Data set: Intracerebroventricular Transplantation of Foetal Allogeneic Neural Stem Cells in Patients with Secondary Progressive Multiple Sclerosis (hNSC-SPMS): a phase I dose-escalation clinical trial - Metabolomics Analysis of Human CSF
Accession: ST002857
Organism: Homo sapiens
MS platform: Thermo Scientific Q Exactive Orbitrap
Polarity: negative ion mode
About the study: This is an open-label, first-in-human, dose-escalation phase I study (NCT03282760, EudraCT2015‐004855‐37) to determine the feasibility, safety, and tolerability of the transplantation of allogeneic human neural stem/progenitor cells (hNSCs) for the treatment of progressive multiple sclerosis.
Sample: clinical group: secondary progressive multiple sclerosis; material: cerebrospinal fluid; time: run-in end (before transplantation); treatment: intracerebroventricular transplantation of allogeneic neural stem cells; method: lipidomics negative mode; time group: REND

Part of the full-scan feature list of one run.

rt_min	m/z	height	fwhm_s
3.32	344.999	4.5e4	26
3.32	345.034	2.6e4	27
3.32	365.032	1.4e4	11
3.32	653.144	9.9e3	2
3.32	240.161	9.6e3	4
3.33	719.150	8.5e4	6
3.33	222.977	7.0e4	29
3.33	746.169	6.9e4	5
3.33	747.170	5.7e4	4
3.33	761.584	1.9e4	3
3.33	284.991	1.6e4	28
3.33	199.108	1.5e4	57
3.33	253.156	1.2e4	38
3.33	195.018	1.1e4	16
3.33	127.000	1.1e4	18
3.33	467.411	1.1e4	6
3.33	290.964	1.0e4	7
3.33	224.974	1.6e4	27
3.33	203.990	1.4e4	26
3.33	285.027	1.3e4	21
3.34	262.156	1.4e4	49
3.34	235.145	1.3e4	22
3.34	286.203	9.4e3	3
3.34	192.102	9.2e3	3
3.34	180.114	8.6e3	4
3.34	238.145	8.2e3	7
3.35	353.343	4.4e4	6
3.35	254.998	2.3e4	25
3.35	284.162	1.7e4	39
3.35	265.156	1.3e4	32
3.35	386.983	1.2e4	18
3.35	285.271	9.1e3	4
3.36	840.577	2.1e4	4
3.36	647.131	1.2e4	7
3.36	144.998	1.2e4	19
3.36	320.955	1.0e4	13
3.36	223.977	1.0e4	21
3.36	250.145	9.8e3	8
3.36	184.109	9.6e3	4
3.36	233.130	9.1e3	11
3.37	343.038	8.8e4	29
3.37	329.022	6.8e4	25
3.37	359.015	5.6e4	31
3.37	188.010	4.0e4	29
3.37	315.006	3.2e4	26
3.37	816.577	2.2e4	3
3.37	833.191	2.1e4	6
3.37	524.112	2.0e4	23
3.37	534.355	1.7e4	30
3.37	871.165	1.5e4	3
3.37	869.167	1.5e4	4
3.37	219.007	1.2e4	25
3.37	897.187	1.1e4	2
3.37	649.553	2.1e4	4
3.37	140.082	1.1e4	6
3.37	327.193	1.0e4	7
3.37	815.180	9.8e3	3
3.37	177.066	8.3e3	5
3.38	656.159	1.1e4	11
3.38	321.051	1.1e4	13
3.38	350.973	1.0e4	15
3.38	341.208	8.8e3	5
3.38	304.979	1.7e4	25
3.38	318.995	1.7e4	29
3.38	254.949	1.5e4	26
3.38	202.144	8.5e3	3
3.39	237.992	2.7e4	31
3.39	330.023	2.2e4	25
3.39	299.007	1.9e4	31
3.39	300.990	1.2e4	19
3.39	646.132	1.0e4	4
3.39	237.065	1.0e4	5
3.39	346.001	9.8e3	2
3.39	597.100	9.5e3	4
3.40	331.019	2.0e4	19
3.40	267.172	1.5e4	71
3.40	182.118	1.1e4	8
3.40	132.044	9.9e3	13
3.41	142.086	1.1e4	55
3.41	311.100	1.0e4	3
3.41	449.062	9.4e3	8
3.41	184.134	9.0e3	5
3.41	174.067	8.3e3	3
3.41	367.359	7.7e4	5
3.41	172.993	7.6e4	27
3.41	237.029	2.3e4	28
3.41	596.102	1.2e4	28
3.41	334.971	9.5e3	11
3.41	192.102	8.9e3	3
3.41	202.062	7.6e3	2
3.42	519.391	9.1e4	22
3.42	533.353	4.1e4	29
3.42	194.981	2.8e4	29
3.42	364.989	2.0e4	22
3.42	241.119	1.7e4	76
3.42	208.961	1.3e4	18
3.42	374.993	1.2e4	24
3.42	173.071	1.1e4	9
3.42	182.093	1.1e4	19
3.42	199.046	1.0e4	4
